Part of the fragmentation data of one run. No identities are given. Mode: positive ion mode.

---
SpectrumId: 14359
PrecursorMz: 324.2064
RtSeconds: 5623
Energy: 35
moz: [268.181]
int: [100]

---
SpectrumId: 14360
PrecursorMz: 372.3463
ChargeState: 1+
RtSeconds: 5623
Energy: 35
moz: [326.174,336.407,337.253,354.310,355.144,356.078]
int: [4,10,5,100,6,21]

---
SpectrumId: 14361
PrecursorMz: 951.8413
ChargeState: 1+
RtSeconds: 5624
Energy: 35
moz: [430.931,488.560,621.538,683.577,697.759,701.655,747.313,877.163,933.403,935.763]
int: [10,6,6,5,26,6,5,9,11,100]

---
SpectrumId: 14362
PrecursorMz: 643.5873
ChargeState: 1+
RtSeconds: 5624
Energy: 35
moz: [373.117,569.449,584.023,599.856,608.565,609.296,613.124,625.578,626.511,627.575]
int: [19,14,18,29,37,21,15,17,100,61]

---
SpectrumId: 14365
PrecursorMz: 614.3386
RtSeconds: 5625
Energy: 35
moz: [227.235,331.333,525.672,567.529,568.570,573.313,577.994,595.625,596.532,597.375]
int: [68,28,24,47,20,24,21,85,100,70]

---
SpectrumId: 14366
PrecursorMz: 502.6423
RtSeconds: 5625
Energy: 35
moz: [297.227,337.946,389.397,400.202,445.520,453.302,459.435,471.128,484.382,485.312]
int: [25,16,15,16,14,24,14,14,60,100]

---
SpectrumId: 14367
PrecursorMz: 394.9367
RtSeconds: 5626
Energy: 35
moz: [293.263,304.194,337.355,340.899,348.331,349.283,352.921,359.321,376.397,377.265]
int: [14,7,8,7,79,27,8,15,67,100]

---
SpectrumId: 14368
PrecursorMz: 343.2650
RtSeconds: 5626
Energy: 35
moz: [134.950,175.144,314.378,315.360,325.310]
int: [4,6,20,9,100]

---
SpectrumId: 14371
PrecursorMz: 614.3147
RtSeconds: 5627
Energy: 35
moz: [227.046,283.319,509.610,553.601,567.562,568.410,585.678,595.623,596.502,597.403]
int: [34,26,37,33,41,25,24,61,100,78]

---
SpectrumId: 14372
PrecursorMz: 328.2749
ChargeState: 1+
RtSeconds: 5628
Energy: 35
moz: [128.990,143.115,213.173,226.989,228.106,249.149,250.218,282.290,309.271,310.274]
int: [6,5,4,5,5,5,6,8,47,100]

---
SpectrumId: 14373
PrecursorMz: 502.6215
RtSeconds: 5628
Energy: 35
moz: [165.181,354.184,415.177,439.064,456.466,461.247,471.326,484.167,484.897,485.593]
int: [32,45,48,29,28,23,47,100,86,90]

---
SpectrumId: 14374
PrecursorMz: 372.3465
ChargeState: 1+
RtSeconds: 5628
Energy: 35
moz: [326.082,336.345,337.273,354.290,355.326,356.140]
int: [4,10,5,100,10,16]

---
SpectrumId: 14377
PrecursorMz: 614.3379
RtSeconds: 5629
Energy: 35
moz: [227.219,466.369,509.546,523.914,567.544,568.808,578.497,595.607,596.525,597.443]
int: [30,16,15,21,37,21,24,56,100,37]

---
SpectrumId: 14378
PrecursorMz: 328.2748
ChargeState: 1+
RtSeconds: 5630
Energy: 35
moz: [129.004,155.051,213.067,214.156,249.225,250.286,282.308,309.361,310.284]
int: [6,5,6,6,5,7,6,49,100]

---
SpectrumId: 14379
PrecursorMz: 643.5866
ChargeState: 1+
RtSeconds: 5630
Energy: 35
moz: [208.999,312.358,453.226,596.947,597.561,598.940,607.941,613.024,624.617,625.574]
int: [20,50,34,38,24,32,56,22,97,100]

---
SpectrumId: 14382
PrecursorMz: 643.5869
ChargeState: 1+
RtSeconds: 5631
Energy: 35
moz: [335.366,390.738,509.505,565.323,569.088,585.897,597.550,624.703,625.570,626.465]
int: [24,16,15,13,12,12,19,19,100,24]

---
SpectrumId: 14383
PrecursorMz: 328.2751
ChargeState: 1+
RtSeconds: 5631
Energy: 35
moz: [214.169,228.040,249.099,250.267,282.333,309.262,310.271]
int: [5,4,5,5,7,35,100]

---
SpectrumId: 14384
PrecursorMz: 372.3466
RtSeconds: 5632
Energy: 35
moz: [326.130,336.272,337.204,354.308,355.955]
int: [6,9,5,100,27]

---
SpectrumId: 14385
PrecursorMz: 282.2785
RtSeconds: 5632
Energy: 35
moz: [108.998,134.999,149.036,163.196,212.178,226.239,247.196,264.188,265.233,266.142]
int: [5,7,6,10,6,6,91,13,100,8]

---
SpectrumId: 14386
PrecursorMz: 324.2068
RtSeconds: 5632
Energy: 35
moz: [268.164]
int: [100]

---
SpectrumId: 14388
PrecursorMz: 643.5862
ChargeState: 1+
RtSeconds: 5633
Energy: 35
moz: [191.134,313.193,334.998,389.298,406.919,583.670,597.842,607.485,625.296,626.455]
int: [21,17,16,27,20,18,40,17,100,17]

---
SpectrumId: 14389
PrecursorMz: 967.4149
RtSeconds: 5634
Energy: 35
moz: [641.454,698.730,810.731,907.612,910.062,936.928,948.688,949.368,950.227,951.001]
int: [47,54,32,31,30,26,100,45,33,63]

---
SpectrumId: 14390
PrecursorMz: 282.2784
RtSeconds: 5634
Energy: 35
moz: [109.089,135.147,149.105,151.097,163.201,177.145,246.129,247.306,265.292,266.082]
int: [8,10,13,7,10,6,6,100,100,13]

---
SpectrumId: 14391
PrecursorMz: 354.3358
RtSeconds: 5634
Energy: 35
moz: [267.106,313.189,319.375,326.387,331.127,336.283,337.256]
int: [21,27,30,25,16,100,54]

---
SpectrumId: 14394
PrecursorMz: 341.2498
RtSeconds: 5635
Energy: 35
moz: [107.080,121.082,135.053,143.072,158.960,169.085,173.063,305.230,323.226]
int: [4,5,5,4,5,6,10,7,100]

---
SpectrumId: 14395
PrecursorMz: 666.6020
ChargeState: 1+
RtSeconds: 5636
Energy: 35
moz: [337.386,379.426,397.403,406.999,469.206,565.453,621.555,648.779,649.651,650.718]
int: [8,9,8,8,8,9,16,35,100,19]

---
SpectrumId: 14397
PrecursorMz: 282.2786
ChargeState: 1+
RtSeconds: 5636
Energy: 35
moz: [149.153,151.066,163.058,177.182,191.143,198.124,241.059,247.252,265.280,266.189]
int: [8,5,9,6,6,6,6,94,100,6]

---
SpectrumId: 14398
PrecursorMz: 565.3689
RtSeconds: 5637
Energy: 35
moz: [253.031,282.238,377.439,451.379,507.320,508.275,529.549,546.799,547.569,548.544]
int: [34,13,15,43,26,14,12,33,100,20]

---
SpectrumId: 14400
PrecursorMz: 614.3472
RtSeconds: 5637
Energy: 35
moz: [425.450,427.258,565.443,567.669,569.246,570.430,579.324,595.357,596.434,597.477]
int: [20,21,34,84,20,28,30,65,100,50]

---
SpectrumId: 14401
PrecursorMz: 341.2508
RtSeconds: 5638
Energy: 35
moz: [121.129,135.120,169.028,173.012,247.291,299.287,305.199,323.231]
int: [4,5,5,9,5,5,5,100]

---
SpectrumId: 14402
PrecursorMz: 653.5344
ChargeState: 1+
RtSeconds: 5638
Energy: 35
moz: [387.281,403.404,439.433,443.398,635.020,635.704,636.730]
int: [6,12,6,4,22,100,4]

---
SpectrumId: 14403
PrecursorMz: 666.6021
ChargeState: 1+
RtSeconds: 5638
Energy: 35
moz: [416.200,565.611,575.297,607.461,623.535,625.515,631.317,648.701,649.564,650.697]
int: [8,10,8,12,10,10,9,15,100,12]

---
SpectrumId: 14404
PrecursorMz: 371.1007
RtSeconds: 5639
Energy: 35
moz: [352.273,353.288,355.146]
int: [28,24,100]

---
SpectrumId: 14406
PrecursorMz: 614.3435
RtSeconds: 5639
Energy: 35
moz: [347.268,441.315,513.567,551.561,567.640,568.527,569.421,595.676,596.484,597.400]
int: [14,14,20,15,72,23,13,100,47,31]

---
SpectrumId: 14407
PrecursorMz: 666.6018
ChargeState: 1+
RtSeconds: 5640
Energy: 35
moz: [261.039,439.520,451.349,577.163,593.715,609.560,621.363,631.663,649.078,649.782]
int: [9,12,10,9,10,17,17,9,44,100]

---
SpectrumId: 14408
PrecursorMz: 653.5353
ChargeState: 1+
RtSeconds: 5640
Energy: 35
moz: [389.344,403.368,607.453,635.059,635.676]
int: [5,5,5,23,100]

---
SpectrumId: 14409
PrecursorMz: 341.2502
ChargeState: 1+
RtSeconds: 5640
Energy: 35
moz: [121.026,135.133,158.828,169.134,173.005,245.288,247.225,323.269]
int: [5,6,5,6,10,4,8,100]

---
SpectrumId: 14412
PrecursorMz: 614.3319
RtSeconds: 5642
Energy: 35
moz: [525.910,553.495,567.533,568.358,569.304,573.205,587.500,595.622,596.430,597.322]
int: [18,24,31,25,31,19,18,100,78,43]

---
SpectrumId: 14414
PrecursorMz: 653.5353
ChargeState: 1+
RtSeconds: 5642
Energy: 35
moz: [389.314,403.376,443.493,599.538,635.494]
int: [4,6,4,4,100]

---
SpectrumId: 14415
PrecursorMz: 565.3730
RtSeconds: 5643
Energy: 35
moz: [253.132,281.210,451.438,505.178,507.544,508.515,519.336,546.632,547.544,548.392]
int: [36,26,17,26,46,18,23,33,100,18]

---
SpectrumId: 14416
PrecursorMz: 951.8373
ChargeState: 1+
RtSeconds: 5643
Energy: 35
moz: [431.371,449.079,669.616,697.632,698.607,701.440,894.193,934.779,935.924,936.965]
int: [9,10,7,44,16,13,8,9,100,40]

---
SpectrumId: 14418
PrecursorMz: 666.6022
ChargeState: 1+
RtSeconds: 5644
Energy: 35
moz: [385.291,419.292,435.430,564.509,585.605,603.712,605.036,630.517,648.421,649.437]
int: [11,11,10,11,8,8,10,15,100,37]

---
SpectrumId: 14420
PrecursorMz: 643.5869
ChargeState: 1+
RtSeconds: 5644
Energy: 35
moz: [445.288,581.215,597.713,598.452,599.226,600.090,609.130,625.665,626.344,627.198]
int: [30,23,37,32,29,33,43,57,93,100]

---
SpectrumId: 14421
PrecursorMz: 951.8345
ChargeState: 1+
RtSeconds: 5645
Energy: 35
moz: [431.229,568.455,683.516,697.516,701.311,791.338,928.340,932.968,934.238,935.697]
int: [5,6,7,17,5,6,7,6,8,100]

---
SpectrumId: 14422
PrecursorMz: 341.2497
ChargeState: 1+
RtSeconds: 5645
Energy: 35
moz: [297.344,307.210,324.333,325.283,326.282]
int: [5,5,31,100,4]

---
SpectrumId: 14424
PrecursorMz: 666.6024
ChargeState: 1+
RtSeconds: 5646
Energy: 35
moz: [324.393,524.960,548.280,578.432,620.335,621.885,625.434,630.701,648.415,649.174]
int: [13,11,16,19,25,11,15,19,100,48]

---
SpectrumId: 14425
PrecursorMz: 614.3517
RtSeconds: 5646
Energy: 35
moz: [415.429,487.254,547.407,564.977,567.630,568.262,583.386,595.240,596.327,597.441]
int: [11,10,10,16,26,10,18,25,100,25]

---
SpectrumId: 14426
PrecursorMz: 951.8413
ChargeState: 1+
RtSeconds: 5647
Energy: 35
moz: [389.312,430.957,433.442,451.088,697.651,701.613,901.829,907.273,933.469,935.932]
int: [6,5,5,5,47,13,8,5,8,100]

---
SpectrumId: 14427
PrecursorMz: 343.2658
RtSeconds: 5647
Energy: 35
moz: [123.100,255.261,301.311,307.314,314.362,315.353,325.314]
int: [4,4,5,5,22,6,100]

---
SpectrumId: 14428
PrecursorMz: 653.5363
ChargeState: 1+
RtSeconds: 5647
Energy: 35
moz: [389.432,401.416,403.290,443.367,608.363,635.637,636.631]
int: [6,6,7,6,4,100,61]

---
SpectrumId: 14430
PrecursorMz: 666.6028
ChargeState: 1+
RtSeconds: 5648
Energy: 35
moz: [280.186,311.386,336.395,473.542,496.417,606.598,623.752,635.376,648.309,649.090]
int: [17,20,17,17,16,19,14,19,100,50]

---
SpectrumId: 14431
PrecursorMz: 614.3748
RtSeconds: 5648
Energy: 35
moz: [241.179,412.508,525.295,567.771,568.729,573.379,577.587,595.552,596.469,597.457]
int: [21,21,29,71,28,33,27,88,100,44]

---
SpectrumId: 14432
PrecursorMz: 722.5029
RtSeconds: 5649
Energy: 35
moz: [309.235,317.126,379.101,425.443,501.991,661.635,663.308,686.654,703.896,705.326]
int: [5,5,10,6,6,5,5,16,14,100]

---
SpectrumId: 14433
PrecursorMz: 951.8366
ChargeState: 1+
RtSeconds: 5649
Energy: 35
moz: [365.307,379.172,431.271,451.453,625.057,697.583,701.156,933.712,934.942,935.965]
int: [4,4,16,5,5,30,14,15,10,100]

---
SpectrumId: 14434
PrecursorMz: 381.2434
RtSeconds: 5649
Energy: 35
moz: [209.026,293.143,321.198,323.263,335.092,339.858,352.925,362.340,363.361,372.232]
int: [4,8,5,6,5,8,5,17,100,5]

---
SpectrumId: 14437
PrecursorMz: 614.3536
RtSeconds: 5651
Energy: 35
moz: [411.251,525.526,562.239,567.628,568.718,573.167,577.297,595.589,596.464,597.400]
int: [15,19,15,41,41,16,19,100,74,29]

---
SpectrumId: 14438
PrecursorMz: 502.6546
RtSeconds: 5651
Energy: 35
moz: [415.001,445.376,456.303,457.393,459.669,466.823,467.430,471.562,484.202,485.340]
int: [9,20,15,14,17,12,12,12,56,100]

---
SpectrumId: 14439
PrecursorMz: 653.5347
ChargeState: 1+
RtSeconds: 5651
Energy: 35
moz: [265.304,389.334,401.355,403.310,595.721,599.664,635.568,636.683]
int: [10,6,5,10,4,4,100,56]

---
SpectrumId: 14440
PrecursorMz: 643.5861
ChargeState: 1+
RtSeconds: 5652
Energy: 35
moz: [578.001,585.046,597.722,599.324,600.742,621.206,626.028,626.708,627.309,627.951]
int: [10,13,11,33,15,20,32,23,100,16]

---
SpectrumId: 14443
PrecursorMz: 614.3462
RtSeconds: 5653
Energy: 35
moz: [509.575,510.875,553.640,555.416,567.612,568.514,569.439,595.403,596.688,597.424]
int: [28,25,25,24,76,38,26,100,86,84]

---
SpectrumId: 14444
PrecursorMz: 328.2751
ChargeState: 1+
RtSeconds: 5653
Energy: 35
moz: [128.971,143.088,213.141,214.126,228.060,250.190,282.312,292.268,309.211,310.277]
int: [6,6,6,6,6,8,7,7,52,100]

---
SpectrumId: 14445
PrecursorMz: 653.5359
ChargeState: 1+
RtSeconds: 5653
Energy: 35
moz: [389.176,401.355,403.406,635.648,636.621,637.688]
int: [4,6,8,100,46,5]

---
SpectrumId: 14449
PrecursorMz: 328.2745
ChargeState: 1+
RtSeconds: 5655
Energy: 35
moz: [128.919,143.107,213.091,227.155,228.162,249.189,282.308,309.260,310.257]
int: [6,6,8,5,5,8,8,45,100]

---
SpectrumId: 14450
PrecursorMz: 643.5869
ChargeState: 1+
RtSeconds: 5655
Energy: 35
moz: [397.032,409.171,510.429,583.750,597.036,607.371,608.708,624.764,625.404,626.104]
int: [16,19,16,21,14,21,15,30,100,36]

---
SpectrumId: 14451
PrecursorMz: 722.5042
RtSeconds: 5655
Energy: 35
moz: [335.278,522.490,535.961,561.729,579.305,661.760,676.110,703.653,704.688,705.440]
int: [9,7,8,9,10,11,10,26,47,100]

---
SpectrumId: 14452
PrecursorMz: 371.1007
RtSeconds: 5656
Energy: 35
moz: [352.355,353.275,355.108]
int: [23,23,100]

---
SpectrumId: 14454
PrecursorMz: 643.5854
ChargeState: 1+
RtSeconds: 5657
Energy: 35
moz: [305.343,437.386,505.212,597.268,599.088,608.168,619.794,624.626,625.580,626.569]
int: [15,18,20,33,17,18,23,27,100,30]

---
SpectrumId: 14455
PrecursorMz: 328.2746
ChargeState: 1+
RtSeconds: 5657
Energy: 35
moz: [129.106,143.050,155.111,227.174,249.120,250.283,282.310,292.293,309.247,310.283]
int: [6,5,5,6,7,7,5,5,49,100]

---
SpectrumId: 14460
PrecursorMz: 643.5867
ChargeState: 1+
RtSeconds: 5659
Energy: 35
moz: [410.434,582.909,583.571,585.760,597.433,607.323,611.510,624.643,625.654,626.619]
int: [16,20,19,18,24,19,22,57,100,20]

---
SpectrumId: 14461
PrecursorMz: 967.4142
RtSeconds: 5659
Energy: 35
moz: [595.320,660.162,683.779,695.684,698.555,700.786,711.639,948.683,949.784,950.707]
int: [20,19,18,19,68,18,22,100,20,51]

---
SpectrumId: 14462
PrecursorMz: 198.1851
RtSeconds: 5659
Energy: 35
moz: [68.972,81.035,83.014,93.087,94.949,96.913,100.031,106.979,111.048,121.093]
int: [44,68,100,50,60,99,47,56,40,67]

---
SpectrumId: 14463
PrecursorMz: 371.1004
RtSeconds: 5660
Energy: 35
moz: [352.313,353.267,355.087]
int: [26,22,100]

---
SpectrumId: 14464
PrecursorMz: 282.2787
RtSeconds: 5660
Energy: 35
moz: [149.071,151.110,163.143,177.187,184.216,247.195,264.184,265.232,266.087,267.058]
int: [10,6,8,6,6,91,12,100,11,6]

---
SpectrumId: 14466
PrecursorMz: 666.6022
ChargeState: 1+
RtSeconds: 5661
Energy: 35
moz: [381.668,396.983,453.532,604.918,607.350,609.256,621.473,631.593,649.494,650.674]
int: [10,10,6,6,7,8,16,13,100,12]

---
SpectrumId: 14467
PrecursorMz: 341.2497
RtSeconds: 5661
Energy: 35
moz: [120.977,135.143,143.030,159.030,169.164,173.072,247.281,305.363,322.793,325.035]
int: [48,26,41,28,38,84,45,44,100,19]

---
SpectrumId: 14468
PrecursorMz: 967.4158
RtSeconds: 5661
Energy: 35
moz: [405.654,667.573,685.576,698.166,698.800,700.143,705.847,714.654,948.812,950.862]
int: [14,14,19,27,20,14,19,13,100,19]

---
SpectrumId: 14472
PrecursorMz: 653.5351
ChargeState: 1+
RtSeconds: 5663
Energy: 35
moz: [401.374,403.293,593.820,634.803,635.616]
int: [6,5,4,18,100]

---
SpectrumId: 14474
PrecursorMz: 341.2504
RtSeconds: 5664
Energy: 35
moz: [121.109,135.081,159.053,168.994,173.071,247.257,305.204,322.661,323.273,325.121]
int: [7,7,5,6,15,9,5,10,100,5]

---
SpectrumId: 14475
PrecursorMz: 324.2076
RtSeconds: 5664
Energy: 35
moz: [268.192]
int: [100]

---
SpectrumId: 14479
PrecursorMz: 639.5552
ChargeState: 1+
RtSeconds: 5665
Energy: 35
moz: [369.435,371.248,387.227,389.386,406.456,407.099,611.540,612.647,621.657,622.577]
int: [13,19,23,100,20,48,20,15,67,43]

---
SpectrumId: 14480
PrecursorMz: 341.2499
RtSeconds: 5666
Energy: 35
moz: [121.006,135.012,142.985,158.999,169.065,173.099,187.025,247.268,305.285,323.249]
int: [5,7,4,5,5,11,4,7,5,100]

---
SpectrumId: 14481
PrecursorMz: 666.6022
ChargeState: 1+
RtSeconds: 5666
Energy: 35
moz: [443.273,493.236,507.483,551.362,607.531,621.319,631.107,643.053,649.033,649.823]
int: [14,20,10,13,23,26,18,12,69,100]

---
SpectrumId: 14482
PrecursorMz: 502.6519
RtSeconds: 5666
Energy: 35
moz: [281.103,381.418,415.458,441.805,457.193,470.792,474.400,484.344,485.412,487.199]
int: [16,14,14,15,27,17,19,100,96,16]

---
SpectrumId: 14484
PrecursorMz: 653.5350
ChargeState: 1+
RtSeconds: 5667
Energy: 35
moz: [387.173,403.354,443.315,599.578,634.813,635.615,636.768]
int: [6,5,5,5,15,100,5]

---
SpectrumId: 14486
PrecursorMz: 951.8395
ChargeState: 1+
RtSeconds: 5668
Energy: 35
moz: [430.332,432.413,448.993,683.500,697.687,698.713,909.710,935.085,935.857,936.984]
int: [5,4,5,5,21,4,4,9,100,43]

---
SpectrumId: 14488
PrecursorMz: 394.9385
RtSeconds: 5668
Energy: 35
moz: [281.096,304.219,307.221,337.392,348.321,349.391,353.394,367.424,376.393,377.321]
int: [6,8,7,10,49,20,7,6,50,100]

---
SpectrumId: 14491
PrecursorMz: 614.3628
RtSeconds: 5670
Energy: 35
moz: [411.415,525.627,551.412,567.519,568.238,577.479,582.672,595.826,596.673,597.447]
int: [30,40,27,50,54,31,29,91,100,41]

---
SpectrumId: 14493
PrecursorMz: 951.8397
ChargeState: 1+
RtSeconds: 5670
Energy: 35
moz: [431.290,697.543,701.715,849.061,867.183,906.260,914.899,933.750,935.111,935.807]
int: [11,29,12,6,5,5,6,11,10,100]

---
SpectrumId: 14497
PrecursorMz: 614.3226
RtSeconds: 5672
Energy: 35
moz: [293.346,550.107,565.640,567.578,573.256,577.999,583.577,595.402,596.329,597.188]
int: [19,16,19,62,19,19,25,100,77,38]

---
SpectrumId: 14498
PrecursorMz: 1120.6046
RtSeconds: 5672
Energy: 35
moz: [514.129,672.130,852.709,922.157,947.965,990.162,1052.204,1076.446,1085.035,1103.115]
int: [82,61,48,89,47,94,52,47,45,100]

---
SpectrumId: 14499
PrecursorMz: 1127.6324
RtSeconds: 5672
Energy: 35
moz: [490.986,652.707,854.286,855.697,895.755,969.967,1040.098,1044.938,1099.923,1109.137]
int: [44,57,47,79,50,31,42,50,100,95]

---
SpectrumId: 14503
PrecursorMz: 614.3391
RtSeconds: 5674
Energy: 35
moz: [309.265,525.373,564.903,567.691,568.737,569.622,577.461,595.518,596.345,597.235]
int: [19,27,20,61,29,21,26,100,56,52]

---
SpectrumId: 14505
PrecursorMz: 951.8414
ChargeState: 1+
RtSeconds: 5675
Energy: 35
moz: [429.039,431.119,447.373,449.183,475.498,697.697,907.122,908.076,933.628,935.871]
int: [5,21,5,9,5,38,6,5,9,100]

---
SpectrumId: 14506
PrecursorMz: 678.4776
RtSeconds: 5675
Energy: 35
moz: [291.163,449.466,525.611,617.332,619.475,659.571,660.369,661.394]
int: [15,5,4,11,4,7,24,100]

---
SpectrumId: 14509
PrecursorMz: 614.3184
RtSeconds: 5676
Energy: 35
moz: [221.109,309.097,483.473,567.553,578.344,585.629,595.389,596.421,597.128,597.739]
int: [21,17,36,38,23,25,76,100,37,20]

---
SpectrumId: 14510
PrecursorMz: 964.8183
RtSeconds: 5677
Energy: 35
moz: [505.457,683.507,695.152,695.849,801.385,845.111,851.741,893.775,946.406,947.052]
int: [13,15,16,13,13,15,12,84,100,13]

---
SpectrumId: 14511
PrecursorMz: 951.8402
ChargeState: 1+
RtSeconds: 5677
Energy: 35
moz: [431.079,582.166,697.672,865.025,933.264,934.098,935.753,951.851]
int: [7,9,28,4,10,6,100,7]

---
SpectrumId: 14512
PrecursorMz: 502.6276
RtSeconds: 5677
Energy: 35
moz: [299.341,443.441,445.758,456.280,457.549,460.884,467.041,471.299,484.185,485.257]
int: [17,43,18,25,16,29,30,38,84,100]

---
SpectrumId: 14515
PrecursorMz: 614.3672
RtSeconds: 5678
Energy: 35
moz: [551.192,553.667,555.481,567.581,568.470,573.140,578.802,595.541,596.514,597.300]
int: [35,40,37,59,29,28,40,96,100,76]

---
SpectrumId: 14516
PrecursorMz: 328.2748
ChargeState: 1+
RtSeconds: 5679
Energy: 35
moz: [128.942,213.102,227.110,228.121,249.228,250.242,282.279,292.350,309.259,310.233]
int: [7,6,5,5,9,5,6,6,49,100]

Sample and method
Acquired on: LTQ-FT (Thermo Fisher Scientific)
Sample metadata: blank or medium control
Study: LC-MS analysis of parsley
